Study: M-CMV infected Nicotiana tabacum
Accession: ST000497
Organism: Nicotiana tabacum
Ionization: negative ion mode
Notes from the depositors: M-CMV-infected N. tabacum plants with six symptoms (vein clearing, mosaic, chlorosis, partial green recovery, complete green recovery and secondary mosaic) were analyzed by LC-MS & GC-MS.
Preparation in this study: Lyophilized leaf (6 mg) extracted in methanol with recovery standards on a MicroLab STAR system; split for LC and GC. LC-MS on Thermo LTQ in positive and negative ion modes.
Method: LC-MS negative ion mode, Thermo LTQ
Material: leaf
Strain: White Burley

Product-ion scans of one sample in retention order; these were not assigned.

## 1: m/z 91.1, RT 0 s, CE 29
89.8;5, 90.7;100

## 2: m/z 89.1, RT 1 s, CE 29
59.0;1, 88.8;100

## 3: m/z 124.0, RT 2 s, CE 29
61.8;100, 78.7;5, 79.6;55, 94.9;2, 103.8;3, 105.0;7, 106.0;3, 123.8;44

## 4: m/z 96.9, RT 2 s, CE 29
52.7;3, 96.7;100

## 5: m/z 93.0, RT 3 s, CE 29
58.9;1, 60.9;1, 92.8;100

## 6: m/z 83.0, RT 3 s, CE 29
82.0;3, 82.8;100

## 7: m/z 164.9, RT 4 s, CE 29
73.8;26, 74.9;16, 92.8;15, 101.8;78, 102.9;18, 117.8;15, 119.9;18, 120.9;77, 133.1;25, 135.9;23,
136.9;89, 146.9;19, 148.9;100, 164.9;41

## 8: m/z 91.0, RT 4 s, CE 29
58.9;1, 88.9;1, 90.8;100

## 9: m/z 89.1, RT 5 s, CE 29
58.9;1, 88.7;100

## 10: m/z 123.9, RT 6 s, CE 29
59.6;3, 61.6;100, 79.0;21, 79.7;67, 104.1;3, 104.8;17, 105.8;3, 123.9;53

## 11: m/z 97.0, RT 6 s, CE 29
52.7;4, 96.7;100

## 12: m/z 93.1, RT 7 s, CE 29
58.9;1, 72.9;1, 92.7;100

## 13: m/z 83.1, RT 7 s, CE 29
82.7;100

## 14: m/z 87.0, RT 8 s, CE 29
85.8;10, 86.9;100

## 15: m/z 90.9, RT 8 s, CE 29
59.0;1, 88.9;1, 90.8;100

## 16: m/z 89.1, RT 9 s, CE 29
87.8;5, 88.8;100

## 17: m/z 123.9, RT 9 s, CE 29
59.8;3, 60.8;3, 61.8;100, 79.1;20, 79.7;88, 91.9;3, 104.9;21, 105.8;3, 123.9;56

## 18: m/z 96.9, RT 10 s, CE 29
52.8;2, 96.7;100

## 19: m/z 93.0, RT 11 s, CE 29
62.1;1, 92.8;100

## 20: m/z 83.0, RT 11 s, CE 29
82.8;100

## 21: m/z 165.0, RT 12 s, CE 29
73.7;36, 92.9;18, 101.9;87, 102.9;18, 104.7;14, 120.0;10, 121.0;71, 132.8;44, 134.0;14, 136.0;28,
136.9;97, 146.9;21, 148.7;100, 164.9;31

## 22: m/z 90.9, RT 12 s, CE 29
71.9;1, 74.9;1, 88.9;1, 90.7;100

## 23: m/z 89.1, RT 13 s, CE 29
87.8;6, 88.7;100

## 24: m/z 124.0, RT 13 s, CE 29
61.6;100, 79.5;67, 91.9;5, 103.9;2, 104.8;17, 107.8;3, 123.9;42

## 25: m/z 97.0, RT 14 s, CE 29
52.7;5, 96.7;100

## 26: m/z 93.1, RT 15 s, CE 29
61.0;1, 71.9;1, 72.9;1, 73.9;1, 90.0;1, 92.8;100

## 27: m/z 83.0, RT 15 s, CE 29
82.8;100

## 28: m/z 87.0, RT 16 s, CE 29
85.9;8, 86.8;100

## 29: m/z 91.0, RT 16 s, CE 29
89.7;7, 90.7;100

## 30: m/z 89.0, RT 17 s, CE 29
87.9;11, 88.9;100
